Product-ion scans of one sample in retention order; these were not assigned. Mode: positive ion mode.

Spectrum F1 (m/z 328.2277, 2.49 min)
70.0722 | 34; 72.0876 | 29;
84.0868 | 22; 86.1031 | 96;
110.0768 | 17; 116.0763 | 100;
120.0501 | 17; 129.1082 | 34;
138.0612 | 16; 139.0914 | 12;
146.0653 | 31; 174.0618 | 10;
183.1542 | 12; 185.1702 | 84

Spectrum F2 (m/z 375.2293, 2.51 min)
70.0726 | 32; 72.0875 | 12;
84.0516 | 18; 86.1032 | 45;
102.0614 | 33; 116.0761 | 39;
129.1078 | 43; 136.0816 | 100;
157.1029 | 11; 171.1187 | 19;
182.0494 | 11; 217.0878 | 31;
233.1341 | 69; 279.1422 | 12

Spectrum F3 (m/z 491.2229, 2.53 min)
70.0724 | 11; 101.0295 | 7;
136.0450 | 6; 154.0561 | 6;
171.0825 | 29; 182.0506 | 73;
183.0537 | 8; 183.1550 | 10;
199.0768 | 6; 229.1603 | 100;
230.1636 | 16; 246.0495 | 8;
263.0755 | 15; 427.2241 | 6

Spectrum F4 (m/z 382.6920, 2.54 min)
70.0721 | 39; 84.0512 | 22;
110.0777 | 21; 120.0864 | 23;
129.1086 | 27; 147.1190 | 44;
167.0873 | 48; 178.0562 | 22;
183.1548 | 28; 195.0822 | 41;
196.0667 | 33; 207.1556 | 42;
217.1393 | 38; 244.1713 | 100

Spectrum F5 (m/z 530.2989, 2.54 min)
86.1028 | 27; 129.1086 | 22;
130.0554 | 16; 147.0825 | 54;
157.1029 | 18; 171.1186 | 28;
183.1546 | 26; 202.0881 | 16;
211.1500 | 16; 217.1237 | 18;
227.0720 | 20; 244.0994 | 44;
244.1349 | 100; 261.1247 | 48

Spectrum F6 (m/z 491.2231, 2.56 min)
70.0726 | 8; 101.0296 | 5;
154.0556 | 6; 164.0399 | 5;
171.0825 | 24; 182.0505 | 66;
183.0544 | 7; 183.1549 | 9;
199.0773 | 6; 229.1605 | 100;
230.1634 | 15; 246.0492 | 9;
263.0755 | 13; 427.2246 | 6

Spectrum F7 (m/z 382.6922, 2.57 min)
70.0725 | 35; 110.0770 | 21;
120.0871 | 22; 129.1083 | 30;
147.1187 | 36; 164.1132 | 33;
167.0877 | 49; 178.0559 | 21;
185.0974 | 20; 195.0824 | 41;
196.0661 | 34; 207.1554 | 83;
217.1394 | 41; 244.1716 | 100

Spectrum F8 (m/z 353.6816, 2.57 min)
84.0878 | 27; 86.1030 | 30;
104.0592 | 34; 127.0927 | 100;
129.1083 | 27; 130.0922 | 52;
147.1188 | 63; 175.0958 | 30;
199.0768 | 19; 201.1296 | 25;
217.0881 | 17; 233.1014 | 22;
245.0827 | 23; 260.2028 | 31

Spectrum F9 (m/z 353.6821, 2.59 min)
84.0875 | 27; 86.1035 | 31;
104.0593 | 37; 127.0927 | 100;
129.1085 | 31; 130.0924 | 54;
147.1187 | 60; 175.0960 | 31;
199.0777 | 17; 201.1299 | 24;
217.0880 | 18; 233.1011 | 21;
245.0827 | 21; 260.2030 | 25

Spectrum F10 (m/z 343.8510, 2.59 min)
70.0724 | 26; 84.0877 | 35;
86.1028 | 24; 110.0778 | 100;
120.0862 | 21; 129.1086 | 48;
130.0927 | 19; 147.1189 | 25;
155.1001 | 8; 169.1397 | 9;
173.1334 | 9; 201.1292 | 10;
244.1714 | 34; 341.1881 | 8

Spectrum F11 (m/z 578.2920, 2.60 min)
120.0868 | 36; 133.0671 | 33;
185.0979 | 26; 217.1338 | 59;
226.1251 | 26; 229.1608 | 100;
244.0986 | 60; 245.1346 | 39;
314.1769 | 67; 331.1672 | 56;
373.1425 | 27; 376.1963 | 31;
428.2210 | 81; 429.2249 | 27

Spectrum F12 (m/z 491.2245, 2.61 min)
70.0728 | 9; 101.0302 | 6;
154.0565 | 7; 164.0409 | 6;
171.0829 | 23; 182.0513 | 73;
183.0545 | 8; 183.1559 | 8;
199.0781 | 6; 229.1613 | 100;
230.1643 | 16; 246.0499 | 9;
263.0763 | 13; 427.2262 | 6

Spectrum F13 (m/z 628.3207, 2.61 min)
70.0728 | 4; 104.0594 | 16;
129.1088 | 9; 147.1194 | 16;
226.1616 | 13; 238.1249 | 6;
244.1380 | 13; 244.1723 | 100;
245.1752 | 15; 314.1238 | 36;
315.1264 | 6; 315.2094 | 13;
385.1608 | 6; 628.3213 | 94

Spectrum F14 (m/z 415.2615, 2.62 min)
70.0727 | 37; 72.0880 | 11;
86.1034 | 20; 116.0771 | 10;
129.1082 | 16; 169.1403 | 30;
183.1556 | 100; 184.1583 | 12;
197.1352 | 33; 211.1507 | 46;
213.1300 | 36; 214.1331 | 35;
219.1400 | 22; 316.1936 | 54

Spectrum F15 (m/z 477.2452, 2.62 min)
70.0728 | 10; 124.0454 | 6;
129.1086 | 5; 150.0617 | 34;
151.0688 | 39; 152.0722 | 5;
157.1035 | 34; 168.0717 | 21;
185.0983 | 7; 214.0597 | 26;
217.1246 | 7; 229.1613 | 100;
230.1644 | 14; 249.0966 | 19

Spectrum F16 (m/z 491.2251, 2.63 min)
70.0729 | 10; 101.0301 | 6;
154.0567 | 6; 164.0411 | 6;
171.0831 | 27; 182.0515 | 69;
183.0548 | 8; 183.1559 | 9;
199.0782 | 7; 229.1616 | 100;
230.1647 | 15; 246.0501 | 9;
263.0767 | 13; 427.2268 | 6

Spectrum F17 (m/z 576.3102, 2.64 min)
110.0779 | 18; 155.0994 | 17;
217.1253 | 68; 235.1255 | 27;
259.1427 | 12; 266.1317 | 37;
314.1783 | 100; 314.6590 | 38;
315.1749 | 19; 363.1849 | 37;
419.7283 | 13; 428.2216 | 11;
500.2448 | 15; 573.3229 | 12

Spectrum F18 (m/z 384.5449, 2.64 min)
70.0728 | 36; 84.0515 | 20;
101.0777 | 19; 110.0780 | 100;
155.0994 | 50; 207.1309 | 17;
217.1272 | 18; 235.1254 | 24;
244.1727 | 24; 249.1051 | 20;
259.1426 | 28; 266.1317 | 62;
314.6590 | 39; 363.1856 | 29

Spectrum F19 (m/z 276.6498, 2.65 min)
70.0731 | 6; 82.0720 | 9;
84.0516 | 8; 86.1034 | 11;
110.0775 | 100; 120.0874 | 21;
128.0761 | 6; 129.1089 | 8;
139.0936 | 7; 156.0824 | 6;
167.0889 | 8; 169.1413 | 8;
185.0993 | 6; 227.1216 | 11

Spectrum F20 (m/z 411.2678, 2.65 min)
70.0728 | 10; 72.0885 | 4;
116.0771 | 18; 129.1090 | 4;
171.1558 | 11; 213.1302 | 100;
214.1331 | 12

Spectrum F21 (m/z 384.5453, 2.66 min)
70.0728 | 41; 84.0515 | 25;
101.0779 | 20; 110.0782 | 100;
155.0996 | 49; 167.0887 | 18;
217.1290 | 19; 235.1258 | 24;
244.1729 | 32; 249.1054 | 20;
259.1430 | 31; 266.1320 | 63;
314.6594 | 38; 363.1858 | 30

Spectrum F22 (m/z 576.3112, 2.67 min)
110.0782 | 20; 155.0996 | 18;
217.1257 | 74; 235.1261 | 30;
259.1427 | 12; 266.1320 | 39;
314.1787 | 100; 314.6595 | 41;
315.1749 | 20; 363.1858 | 39;
419.7290 | 13; 428.2227 | 13;
500.2455 | 16; 573.3241 | 12

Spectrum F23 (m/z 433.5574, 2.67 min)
70.0730 | 68; 101.0777 | 43;
110.0781 | 100; 217.1255 | 82;
221.1102 | 83; 266.1320 | 39;
285.1093 | 76; 310.1503 | 71;
332.6611 | 49; 349.1697 | 48;
363.1850 | 39; 388.1772 | 96;
388.6792 | 46; 413.1685 | 73

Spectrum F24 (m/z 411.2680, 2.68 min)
70.0728 | 13; 72.0886 | 5;
110.0782 | 3; 116.0775 | 17;
129.1090 | 6; 171.1561 | 12;
213.1303 | 100; 214.1329 | 12

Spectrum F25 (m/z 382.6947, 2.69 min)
70.0729 | 45; 84.0520 | 26;
110.0782 | 67; 129.1091 | 21;
147.1199 | 39; 155.0991 | 30;
167.0885 | 50; 178.0567 | 23;
195.0836 | 40; 196.0676 | 36;
217.1397 | 37; 244.1729 | 100;
266.1324 | 37; 314.6596 | 22

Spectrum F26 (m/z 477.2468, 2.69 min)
70.0727 | 10; 124.0460 | 6;
150.0620 | 34; 151.0694 | 40;
152.0727 | 4; 157.1044 | 38;
167.0884 | 5; 168.0725 | 23;
183.1561 | 5; 185.0989 | 7;
214.0606 | 28; 229.1621 | 100;
230.1650 | 16; 249.0981 | 22

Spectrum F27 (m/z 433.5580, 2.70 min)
70.0731 | 78; 84.0518 | 39;
101.0780 | 55; 110.0782 | 100;
217.1255 | 85; 221.1098 | 67;
266.1315 | 37; 285.1101 | 84;
310.1504 | 72; 332.6602 | 53;
349.1706 | 45; 388.1781 | 88;
388.6794 | 41; 413.1678 | 68

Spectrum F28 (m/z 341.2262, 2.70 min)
70.0730 | 51; 84.0523 | 23;
84.0883 | 51; 86.1037 | 45;
110.0781 | 69; 120.0875 | 60;
129.1095 | 100; 130.0923 | 31;
136.0823 | 54; 147.1208 | 42;
156.0825 | 21; 169.1407 | 27;
244.1369 | 23; 244.1727 | 63

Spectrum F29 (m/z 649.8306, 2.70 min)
171.1198 | 15; 183.1553 | 9;
203.1089 | 13; 217.1253 | 49;
229.1258 | 16; 231.1052 | 20;
285.1093 | 16; 314.1789 | 100;
315.1821 | 20; 363.1855 | 13;
388.1786 | 22; 388.6805 | 11;
413.1693 | 17; 493.2456 | 10

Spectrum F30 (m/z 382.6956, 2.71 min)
70.0730 | 28; 84.0519 | 17;
102.0622 | 17; 129.1094 | 19;
130.0933 | 19; 147.1203 | 39;
167.0890 | 50; 178.0572 | 24;
185.0997 | 18; 195.0840 | 40;
196.0683 | 37; 217.1413 | 36;
244.1736 | 100; 264.1424 | 18

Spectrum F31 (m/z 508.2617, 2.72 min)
86.1040 | 9; 110.0784 | 100;
111.0813 | 7; 156.0843 | 6;
166.0686 | 5; 209.1111 | 11;
227.1217 | 65; 228.1246 | 8;
391.2183 | 38; 392.2212 | 10;
419.2136 | 24; 420.2164 | 7;
437.2244 | 6; 508.2621 | 71

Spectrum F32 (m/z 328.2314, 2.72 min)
70.0731 | 21; 72.0886 | 29;
84.0879 | 4; 86.1039 | 100;
87.1071 | 4; 110.0783 | 6;
116.0778 | 96; 129.1092 | 9;
183.1560 | 9; 185.1723 | 84;
186.1749 | 7; 213.1672 | 6;
229.1627 | 10; 244.1741 | 7

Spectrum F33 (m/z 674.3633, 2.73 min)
147.0836 | 10; 171.1200 | 3;
227.1105 | 4; 233.1359 | 13;
244.1371 | 100; 245.1398 | 14;
261.1314 | 9; 268.1739 | 6;
407.2026 | 6; 504.2558 | 22;
505.2596 | 7

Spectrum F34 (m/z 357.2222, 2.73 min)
70.0729 | 27; 84.0520 | 42;
84.0886 | 38; 86.1040 | 49;
102.0622 | 19; 115.0939 | 43;
129.1097 | 100; 130.0570 | 25;
148.0677 | 32; 183.1568 | 18;
197.1357 | 19; 198.1323 | 27;
210.1683 | 16; 226.1262 | 59

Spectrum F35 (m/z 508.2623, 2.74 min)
86.1040 | 10; 110.0785 | 100;
111.0811 | 7; 156.0841 | 5;
166.0687 | 5; 209.1111 | 10;
227.1219 | 56; 228.1245 | 7;
391.2188 | 31; 392.2216 | 8;
419.2140 | 19; 420.2166 | 5;
437.2239 | 5; 508.2627 | 52

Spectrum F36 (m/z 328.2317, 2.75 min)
70.0731 | 33; 72.0889 | 29;
84.0883 | 11; 86.1041 | 100;
87.1066 | 6; 110.0788 | 8;
116.0777 | 100; 129.1103 | 19;
183.1567 | 24; 185.1725 | 77;
186.1754 | 8; 213.1663 | 6;
229.1628 | 17; 244.1726 | 5

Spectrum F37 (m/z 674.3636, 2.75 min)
147.0839 | 10; 227.1109 | 3;
233.1366 | 13; 244.1374 | 100;
245.1403 | 14; 261.1317 | 8;
268.1742 | 6; 407.2030 | 6;
504.2570 | 22; 505.2601 | 7;
674.3641 | 3

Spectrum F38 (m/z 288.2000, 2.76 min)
69.0779 | 5; 72.0888 | 9;
86.1040 | 100; 87.1069 | 5;
118.0937 | 25; 129.1096 | 34;
143.1249 | 7; 157.1053 | 4;
171.1201 | 5; 175.1155 | 19

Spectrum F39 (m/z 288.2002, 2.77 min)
69.0775 | 4; 72.0888 | 9;
86.1040 | 100; 87.1076 | 5;
118.0935 | 24; 129.1094 | 31;
143.1249 | 6; 157.1049 | 4;
171.1202 | 4; 175.1151 | 17

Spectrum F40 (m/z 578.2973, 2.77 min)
185.0998 | 27; 203.1101 | 16;
217.1272 | 19; 229.1627 | 100;
230.1659 | 14; 259.0830 | 17;
268.1384 | 14; 312.2006 | 22;
314.1800 | 26; 332.1367 | 25;
350.1473 | 23; 376.1999 | 33;
428.2241 | 13; 514.2982 | 23

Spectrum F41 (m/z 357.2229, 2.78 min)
70.0730 | 22; 84.0521 | 42;
84.0885 | 36; 86.1039 | 35;
102.0622 | 18; 110.0783 | 18;
115.0940 | 38; 129.1096 | 100;
130.0575 | 24; 148.0675 | 36;
181.1415 | 18; 183.1567 | 19;
198.1312 | 33; 226.1264 | 71

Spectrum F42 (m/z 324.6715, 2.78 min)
70.0731 | 85; 84.0883 | 48;
86.1042 | 49; 110.0780 | 36;
116.0775 | 52; 129.1094 | 100;
130.0725 | 68; 136.0829 | 79;
138.0627 | 32; 139.0936 | 39;
159.0985 | 54; 183.1570 | 76;
188.0786 | 64; 302.1583 | 51

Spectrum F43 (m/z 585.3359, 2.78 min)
86.1041 | 12; 131.1252 | 18;
197.1363 | 14; 199.1156 | 28;
226.1266 | 40; 227.1107 | 47;
229.1257 | 22; 242.1584 | 19;
325.1958 | 12; 339.2119 | 12;
344.1907 | 100; 345.1936 | 20;
486.2665 | 28; 585.3372 | 25

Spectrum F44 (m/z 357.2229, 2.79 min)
70.0731 | 17; 84.0521 | 38;
84.0886 | 36; 86.1040 | 28;
115.0940 | 42; 129.1097 | 100;
130.0571 | 26; 148.0681 | 34;
181.1411 | 15; 183.1572 | 18;
198.1322 | 30; 210.1684 | 15;
226.1269 | 72; 228.1788 | 17

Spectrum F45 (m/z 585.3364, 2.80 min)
131.1250 | 17; 197.1365 | 14;
199.1159 | 27; 215.1470 | 12;
226.1270 | 40; 227.1111 | 45;
229.1263 | 21; 242.1586 | 18;
325.1963 | 12; 339.2118 | 12;
344.1912 | 100; 345.1941 | 19;
486.2671 | 30; 585.3374 | 26

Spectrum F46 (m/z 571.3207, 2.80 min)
70.0732 | 8; 133.0677 | 6;
197.1361 | 7; 213.0952 | 12;
215.1470 | 45; 216.1497 | 6;
217.1297 | 10; 226.1264 | 5;
230.1217 | 100; 231.1248 | 12;
243.1423 | 25; 314.1797 | 7;
329.1910 | 6; 428.2248 | 9

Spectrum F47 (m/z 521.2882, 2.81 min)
70.0735 | 26; 84.0883 | 19;
86.1037 | 21; 102.0624 | 19;
110.0786 | 54; 129.1093 | 78;
201.1314 | 49; 217.1266 | 68;
227.1201 | 31; 229.1264 | 33;
244.1369 | 45; 245.1214 | 100;
259.1004 | 21; 314.1794 | 58

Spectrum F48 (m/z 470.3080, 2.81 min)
70.0733 | 21; 86.1042 | 17;
130.0570 | 16; 147.0840 | 56;
155.0891 | 25; 169.1413 | 38;
183.1569 | 100; 184.1600 | 15;
197.1360 | 14; 211.1523 | 71;
260.1688 | 30; 302.1804 | 13;
357.2230 | 53; 470.3079 | 23

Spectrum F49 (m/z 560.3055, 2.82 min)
70.0733 | 6; 86.1041 | 5;
203.1109 | 37; 204.1140 | 4;
217.1267 | 100; 218.1296 | 12;
231.1061 | 52; 232.1090 | 6;
330.2123 | 5; 344.1915 | 4

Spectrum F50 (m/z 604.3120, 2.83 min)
136.0833 | 51; 169.1415 | 56;
197.1367 | 65; 227.1110 | 74;
233.1370 | 64; 244.1379 | 44;
261.1321 | 100; 326.1807 | 86;
360.2018 | 45; 441.2454 | 33;
461.2511 | 18; 489.2463 | 85;
490.2487 | 26; 604.3118 | 78

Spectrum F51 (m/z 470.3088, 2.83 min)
70.0731 | 24; 86.1042 | 22;
130.0573 | 16; 147.0840 | 57;
155.0896 | 31; 169.1412 | 49;
183.1571 | 100; 197.1366 | 18;
211.1524 | 72; 226.1637 | 12;
260.1700 | 31; 302.1797 | 17;
357.2237 | 48; 470.3095 | 23

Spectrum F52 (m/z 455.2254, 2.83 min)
70.0730 | 16; 84.0523 | 8;
102.0623 | 6; 110.0791 | 10;
167.0893 | 8; 169.1412 | 13;
181.1052 | 6; 195.0844 | 8;
213.0956 | 7; 215.1472 | 100;
216.1503 | 13; 266.1332 | 7;
323.1553 | 5; 436.2406 | 8

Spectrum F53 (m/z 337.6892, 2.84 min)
70.0732 | 52; 72.0890 | 27;
84.0520 | 12; 110.0789 | 12;
129.1097 | 9; 130.0572 | 49;
136.0834 | 49; 143.1256 | 86;
147.0840 | 79; 171.1214 | 11;
227.1111 | 26; 233.1373 | 54;
244.1380 | 100; 261.1323 | 13

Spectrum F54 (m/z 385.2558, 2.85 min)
70.0735 | 20; 86.1045 | 9;
127.0945 | 39; 143.1262 | 4;
155.0899 | 42; 169.1419 | 7;
171.1213 | 4; 215.1481 | 100;
216.1511 | 10; 226.1643 | 3;
255.1439 | 4; 272.1704 | 25

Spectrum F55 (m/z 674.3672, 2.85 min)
147.0845 | 10; 227.1117 | 3;
233.1375 | 13; 244.1384 | 100;
245.1412 | 13; 261.1328 | 9;
268.1751 | 6; 407.2042 | 6;
504.2588 | 23; 505.2615 | 7

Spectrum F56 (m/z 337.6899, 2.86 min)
70.0735 | 56; 72.0892 | 31;
84.0527 | 12; 130.0577 | 58;
136.0837 | 51; 143.1260 | 90;
147.0845 | 86; 171.1207 | 12;
227.1117 | 30; 233.1375 | 62;
234.1401 | 9; 244.1386 | 100;
245.1418 | 10; 261.1327 | 15

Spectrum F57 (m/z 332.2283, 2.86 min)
72.0888 | 8; 74.0684 | 19;
86.1043 | 100; 118.0943 | 27;
129.1098 | 10; 136.0838 | 8;
142.1304 | 28; 152.1140 | 7;
155.1264 | 10; 173.1370 | 33;
185.1743 | 8; 187.1525 | 33;
201.1320 | 17; 219.1428 | 59

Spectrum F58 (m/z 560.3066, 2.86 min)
70.0736 | 13; 86.1043 | 9;
183.1573 | 17; 203.1114 | 39;
211.1529 | 9; 215.1479 | 7;
217.1271 | 100; 218.1296 | 12;
231.1064 | 50; 232.1087 | 6;
244.1382 | 10; 245.1226 | 9;
246.1259 | 8; 316.1972 | 8

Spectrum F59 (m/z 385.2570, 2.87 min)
70.0737 | 19; 86.1046 | 9;
127.0948 | 40; 143.1264 | 4;
155.0903 | 41; 156.0930 | 3;
169.1424 | 7; 171.1218 | 4;
215.1486 | 100; 216.1516 | 10;
226.1646 | 3; 255.1441 | 4;
272.1710 | 25

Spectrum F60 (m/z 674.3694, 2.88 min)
147.0849 | 10; 227.1123 | 3;
233.1381 | 14; 244.1391 | 100;
245.1418 | 13; 261.1336 | 9;
268.1756 | 6; 407.2054 | 6;
504.2599 | 22; 505.2629 | 7

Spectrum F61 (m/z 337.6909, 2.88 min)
70.0736 | 67; 72.0893 | 37;
84.0525 | 13; 130.0580 | 67;
136.0841 | 57; 143.1263 | 95;
147.0849 | 92; 171.1216 | 13;
227.1121 | 29; 233.1380 | 69;
234.1409 | 9; 244.1389 | 100;
245.1430 | 9; 261.1340 | 16

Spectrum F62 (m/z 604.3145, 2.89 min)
136.0841 | 49; 169.1423 | 50;
197.1376 | 57; 227.1122 | 78;
233.1381 | 66; 261.1335 | 100;
262.1368 | 18; 326.1824 | 89;
360.2038 | 44; 441.2479 | 34;
461.2530 | 18; 489.2488 | 87;
490.2517 | 26; 604.3148 | 79

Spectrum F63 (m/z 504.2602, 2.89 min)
70.0736 | 40; 86.1048 | 71;
104.0613 | 57; 110.0792 | 93;
129.1102 | 50; 132.1099 | 42;
188.0828 | 62; 197.1372 | 47;
201.1317 | 59; 227.1216 | 47;
233.1051 | 100; 244.1395 | 94;
244.1762 | 44; 247.1380 | 47

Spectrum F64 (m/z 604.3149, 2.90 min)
116.0790 | 18; 136.0841 | 53;
169.1425 | 54; 197.1379 | 60;
227.1125 | 78; 233.1385 | 64;
261.1339 | 100; 326.1827 | 86;
360.2043 | 43; 441.2486 | 32;
461.2544 | 17; 489.2497 | 83;
490.2527 | 24; 604.3159 | 71

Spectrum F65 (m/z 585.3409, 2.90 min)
131.1265 | 16; 197.1379 | 22;
198.1341 | 15; 199.1175 | 26;
226.1286 | 60; 227.1129 | 45;
229.1281 | 19; 242.1600 | 20;
325.1986 | 19; 339.2148 | 19;
344.1938 | 100; 345.1964 | 20;
486.2707 | 42; 585.3416 | 42

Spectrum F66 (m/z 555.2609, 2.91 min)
70.0738 | 7; 120.0890 | 17;
136.0842 | 25; 211.1536 | 4;
244.1395 | 14; 245.1236 | 100;
246.1266 | 13; 283.1549 | 14

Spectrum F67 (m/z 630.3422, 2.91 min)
147.0852 | 16; 155.0905 | 15;
186.1331 | 13; 215.1487 | 25;
243.1444 | 9; 244.1395 | 100;
245.1416 | 16; 272.1715 | 9;
284.1351 | 28; 385.2577 | 12;
391.2108 | 11; 415.2323 | 66;
416.2357 | 12; 630.3429 | 31

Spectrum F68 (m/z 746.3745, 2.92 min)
217.1433 | 32; 226.1647 | 9;
244.1409 | 8; 244.1758 | 56;
245.1385 | 5; 245.1788 | 7;
259.0849 | 10; 292.1406 | 5;
356.1399 | 8; 475.2158 | 8;
488.3011 | 11; 682.3754 | 49;
683.3785 | 21; 746.3754 | 100

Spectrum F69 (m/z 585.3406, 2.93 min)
70.0736 | 10; 86.1046 | 14;
131.1262 | 21; 197.1376 | 13;
199.1171 | 32; 226.1283 | 33;
227.1124 | 50; 229.1277 | 23;
242.1599 | 17; 247.1391 | 12;
344.1936 | 100; 345.1966 | 20;
486.2704 | 20; 585.3416 | 18

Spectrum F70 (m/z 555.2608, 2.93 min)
70.0737 | 7; 120.0890 | 17;
136.0841 | 25; 211.1532 | 4;
244.1393 | 14; 245.1234 | 100;
246.1263 | 13; 283.1548 | 14

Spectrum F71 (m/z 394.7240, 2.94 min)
70.0739 | 37; 84.0526 | 47;
86.1047 | 65; 102.0632 | 44;
112.0951 | 30; 132.1102 | 46;
197.1380 | 32; 199.1165 | 24;
241.1390 | 100; 243.1437 | 30;
258.1658 | 54; 269.1342 | 36;
286.1614 | 91; 371.2521 | 79

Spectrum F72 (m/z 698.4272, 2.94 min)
171.1219 | 10; 183.1581 | 33;
211.1535 | 43; 215.1484 | 11;
217.1279 | 60; 268.1757 | 23;
294.1925 | 18; 312.2032 | 100;
313.2060 | 19; 318.1775 | 44;
383.2417 | 14; 482.3122 | 27;
528.3188 | 57; 529.3218 | 17

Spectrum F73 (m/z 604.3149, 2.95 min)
116.0788 | 18; 136.0840 | 53;
169.1425 | 56; 197.1378 | 61;
227.1125 | 77; 233.1384 | 66;
261.1337 | 100; 262.1367 | 18;
326.1827 | 89; 360.2040 | 42;
441.2481 | 32; 489.2490 | 80;
490.2523 | 24; 604.3152 | 71

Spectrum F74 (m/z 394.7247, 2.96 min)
70.0734 | 71; 84.0529 | 54;
86.1046 | 67; 102.0628 | 39;
110.0795 | 53; 120.0880 | 34;
129.1102 | 36; 132.1107 | 41;
209.1495 | 51; 229.1653 | 58;
241.1397 | 100; 258.1654 | 40;
286.1618 | 80; 371.2532 | 73

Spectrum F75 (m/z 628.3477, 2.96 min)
155.0902 | 20; 186.1330 | 19;
187.0800 | 7; 214.1282 | 5;
243.1441 | 14; 244.1408 | 9;
256.1392 | 7; 261.1547 | 6;
284.1350 | 44; 285.1378 | 8;
302.1464 | 7; 318.1775 | 6;
415.2322 | 100; 416.2352 | 24

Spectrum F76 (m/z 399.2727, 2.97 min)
70.0736 | 28; 72.0890 | 6;
86.1048 | 7; 110.0794 | 4;
116.0779 | 4; 129.1111 | 5;
139.0952 | 6; 143.1268 | 23;
167.0903 | 4; 171.1216 | 5;
183.1579 | 12; 201.1316 | 6;
229.1644 | 100; 230.1684 | 11

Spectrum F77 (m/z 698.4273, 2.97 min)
129.1107 | 10; 183.1583 | 36;
211.1539 | 49; 217.1279 | 62;
244.1391 | 14; 268.1765 | 23;
294.1921 | 18; 312.2030 | 100;
313.2054 | 18; 318.1773 | 45;
383.2419 | 15; 482.3110 | 24;
528.3189 | 56; 529.3221 | 15

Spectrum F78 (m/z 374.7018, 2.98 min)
70.0737 | 22; 104.0612 | 12;
120.0892 | 15; 129.1108 | 18;
130.0948 | 20; 147.1217 | 41;
167.0908 | 91; 185.1016 | 45;
217.1437 | 34; 226.1655 | 14;
233.1059 | 19; 244.1762 | 100;
245.1396 | 10; 245.1789 | 12

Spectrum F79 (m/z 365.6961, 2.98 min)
70.0746 | 41; 84.0901 | 14;
86.1045 | 15; 110.0801 | 31;
116.0782 | 15; 120.0895 | 27;
129.1111 | 37; 130.0931 | 13;
136.0848 | 13; 147.1217 | 42;
167.0910 | 100; 217.1428 | 32;
226.1651 | 11; 244.1754 | 85

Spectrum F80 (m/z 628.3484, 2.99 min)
155.0906 | 23; 186.1333 | 20;
187.0807 | 8; 197.1376 | 7;
243.1443 | 17; 244.1420 | 9;
256.1402 | 7; 284.1355 | 47;
285.1380 | 7; 302.1464 | 6;
318.1778 | 7; 397.2225 | 6;
415.2326 | 100; 416.2352 | 24

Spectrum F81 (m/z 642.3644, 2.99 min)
70.0740 | 7; 115.0950 | 11;
143.1269 | 6; 198.1330 | 19;
226.1286 | 77; 227.1316 | 9;
258.1187 | 7; 355.1737 | 37;
356.1756 | 7; 357.1888 | 13;
375.2003 | 9; 455.2292 | 15;
472.2552 | 100; 473.2583 | 26

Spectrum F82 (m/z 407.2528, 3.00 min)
70.0735 | 31; 86.1044 | 42;
129.1105 | 31; 147.1217 | 17;
153.1112 | 79; 169.1430 | 49;
181.1060 | 20; 183.1591 | 19;
197.1375 | 33; 215.1483 | 100;
243.1440 | 16; 262.1496 | 36;
298.1878 | 37; 359.2045 | 30

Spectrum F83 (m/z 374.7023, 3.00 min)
70.0740 | 26; 104.0612 | 13;
120.0894 | 16; 122.0686 | 11;
129.1108 | 19; 130.0950 | 21;
147.1219 | 44; 167.0907 | 94;
185.1016 | 45; 217.1437 | 34;
226.1653 | 14; 233.1058 | 18;
244.1763 | 100; 245.1792 | 13

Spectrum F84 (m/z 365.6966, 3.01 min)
70.0738 | 38; 84.0892 | 16;
86.1048 | 19; 110.0802 | 33;
120.0895 | 25; 129.1106 | 31;
130.0948 | 20; 147.1221 | 32;
164.1259 | 10; 167.0912 | 100;
217.1447 | 31; 244.1762 | 71;
245.1349 | 8; 253.1376 | 15

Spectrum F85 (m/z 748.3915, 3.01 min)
217.1433 | 25; 226.1651 | 10;
233.1053 | 11; 244.1760 | 100;
245.1383 | 13; 245.1790 | 14;
261.1010 | 23; 358.1558 | 12;
472.2559 | 9; 488.3021 | 38;
489.3052 | 11; 682.3763 | 10;
746.3767 | 20; 748.3918 | 86

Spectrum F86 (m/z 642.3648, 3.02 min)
70.0738 | 7; 115.0950 | 11;
198.1333 | 20; 226.1288 | 76;
227.1315 | 10; 258.1190 | 6;
355.1739 | 37; 356.1766 | 7;
357.1900 | 12; 375.2008 | 9;
455.2293 | 15; 472.2555 | 100;
473.2584 | 26; 525.2832 | 6

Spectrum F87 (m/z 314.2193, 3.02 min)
72.0903 | 6; 84.0890 | 8;
86.1055 | 15; 98.1043 | 17;
110.0802 | 6; 112.1202 | 34;
129.1106 | 9; 141.1468 | 10;
155.1270 | 100; 156.1290 | 6;
157.1441 | 5; 169.1431 | 19;
197.1388 | 5; 201.1329 | 60

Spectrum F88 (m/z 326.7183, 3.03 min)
70.0740 | 70; 72.0896 | 30;
84.0528 | 12; 86.1052 | 41;
130.0587 | 60; 147.0858 | 91;
169.1433 | 77; 183.1592 | 14;
185.1748 | 63; 197.1387 | 20;
211.1549 | 15; 213.1706 | 35;
227.1136 | 33; 244.1405 | 100

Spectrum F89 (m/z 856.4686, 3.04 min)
186.1338 | 8; 284.1362 | 49;
285.1387 | 7; 369.2274 | 17;
397.2228 | 49; 398.2258 | 11;
496.2938 | 26; 497.2532 | 7;
610.3395 | 13; 643.3510 | 100;
644.3542 | 38; 645.3561 | 7;
709.4112 | 9; 856.4685 | 28

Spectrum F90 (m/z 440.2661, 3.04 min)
70.0737 | 27; 84.0897 | 15;
86.1056 | 19; 110.0801 | 16;
120.0894 | 15; 129.1110 | 50;
130.0601 | 15; 136.0847 | 23;
147.0861 | 38; 169.1435 | 29;
226.1304 | 17; 227.1135 | 15;
244.1404 | 100; 245.1423 | 15

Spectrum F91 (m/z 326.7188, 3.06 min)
70.0740 | 80; 72.0897 | 37;
84.0532 | 13; 86.1052 | 50;
130.0589 | 64; 147.0859 | 92;
169.1436 | 82; 183.1595 | 14;
185.1752 | 65; 197.1395 | 18;
211.1550 | 13; 213.1704 | 34;
227.1139 | 33; 244.1407 | 100

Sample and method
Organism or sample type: Staphylococcus aureus
MS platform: maXis
Preparation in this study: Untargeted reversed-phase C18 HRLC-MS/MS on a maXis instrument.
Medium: RPMI
Method: RP-C18 untargeted LC-MS/MS, maXis
Project: UCSD U01 iARM Set01 COM01 RPMI Metabolomics Untargeted RP-C18
